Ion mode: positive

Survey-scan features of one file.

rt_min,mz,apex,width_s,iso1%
9.54,113.016,8.6e0,8,-
9.56,118.967,9.5e0,7,-
9.56,159.969,7.1e0,6,-
9.61,181.929,1.5e1,7,-
9.61,142.963,1.3e1,15,-
9.61,111.968,9.1e0,7,-
9.61,106.914,3.0e0,6,-
9.62,128.953,1.7e1,20,-
9.62,171.158,5.1e0,6,-
9.62,102.952,4.4e0,7,-
9.64,178.994,1.5e1,7,-
9.66,126.976,1.0e1,14,-
9.66,118.964,7.1e0,6,-
9.68,112.520,1.7e1,6,-
9.69,100.960,1.8e1,18,-
9.69,100.758,4.1e0,7,-
9.71,245.888,1.3e1,15,-
9.71,189.934,1.2e1,8,-
9.71,391.300,9.1e0,12,-
9.73,114.968,1.8e1,11,-
9.73,155.977,1.0e1,32,-
9.73,223.997,9.7e0,13,-
9.73,248.873,4.1e0,9,-
9.74,268.893,5.1e0,9,-
9.76,165.988,7.1e0,10,-
9.76,103.007,3.0e0,7,-
9.78,102.510,1.6e1,14,-
9.78,185.991,1.0e1,11,-
9.79,149.035,9.1e0,7,-
9.79,106.521,4.1e0,9,-
9.81,183.930,1.7e1,14,-
9.81,108.963,1.5e1,5,-
9.81,250.872,1.2e1,17,-
9.83,126.970,1.1e1,9,-
9.85,244.896,1.0e1,9,-
9.85,223.066,6.1e0,7,-
9.88,293.893,1.5e1,6,-
9.88,124.962,1.1e1,18,-
9.88,101.074,1.0e1,9,-
9.88,109.514,8.1e0,12,-
9.88,106.910,5.1e0,11,-
9.90,124.967,9.6e0,8,-
9.91,156.994,1.3e1,8,-
9.91,119.958,1.2e1,8,-
9.93,178.998,1.4e1,17,-
9.93,128.037,1.0e1,11,-
9.95,119.962,1.8e1,20,-
9.95,109.972,1.5e1,4,-
9.95,313.914,1.3e1,16,-
9.95,158.008,1.1e1,27,-
9.96,179.082,6.1e0,7,-
9.98,186.928,1.2e1,11,-
9.98,100.426,5.1e0,8,-
10.00,114.971,1.7e1,11,-
10.02,250.868,1.3e1,10,-
10.03,112.960,1.2e1,6,-
10.03,146.965,5.1e0,7,-
10.05,118.968,9.7e0,10,-
10.05,159.969,9.1e0,6,-
10.05,100.935,4.6e0,7,-
10.05,121.963,4.1e0,8,-
10.05,155.969,4.1e0,8,-
10.07,111.524,1.5e1,15,-
10.07,291.896,1.2e1,9,-
10.07,113.017,1.1e1,4,-
10.07,135.933,4.1e0,7,-
10.08,289.838,3.0e0,7,-
10.10,223.990,1.0e1,24,-
10.10,211.432,1.0e1,7,-
10.10,111.123,9.1e0,10,-
10.10,121.102,8.1e0,8,-
10.12,153.131,1.3e1,15,-
10.12,162.994,1.1e1,11,-
10.12,130.972,1.1e1,6,-
10.13,109.973,1.1e1,12,-
10.13,100.435,1.0e1,5,-
10.13,130.975,5.8e0,12,-
10.15,297.251,1.5e1,19,-
10.15,391.299,1.1e1,20,-
10.17,250.871,9.4e0,8,-
10.17,109.104,4.1e0,11,-
10.22,186.930,1.0e1,7,-
10.24,281.058,9.1e0,7,-
10.24,100.086,7.1e0,7,-
10.25,341.273,1.0e1,7,-
10.25,102.098,8.0e0,19,-
10.27,151.102,1.6e1,11,-
10.27,126.971,1.5e1,5,-
10.27,108.966,1.3e1,11,-
10.27,189.929,9.2e0,4,-
10.27,209.195,7.1e0,8,-
10.29,128.959,1.5e1,17,-
10.30,161.970,6.1e0,12,-
10.30,165.996,4.1e0,7,-
10.32,174.958,5.1e0,11,-
10.34,116.974,9.1e0,5,-
10.36,119.961,1.1e1,7,-
10.36,103.966,9.1e0,13,-
10.37,341.284,8.1e0,6,-
10.37,377.321,6.1e0,6,-
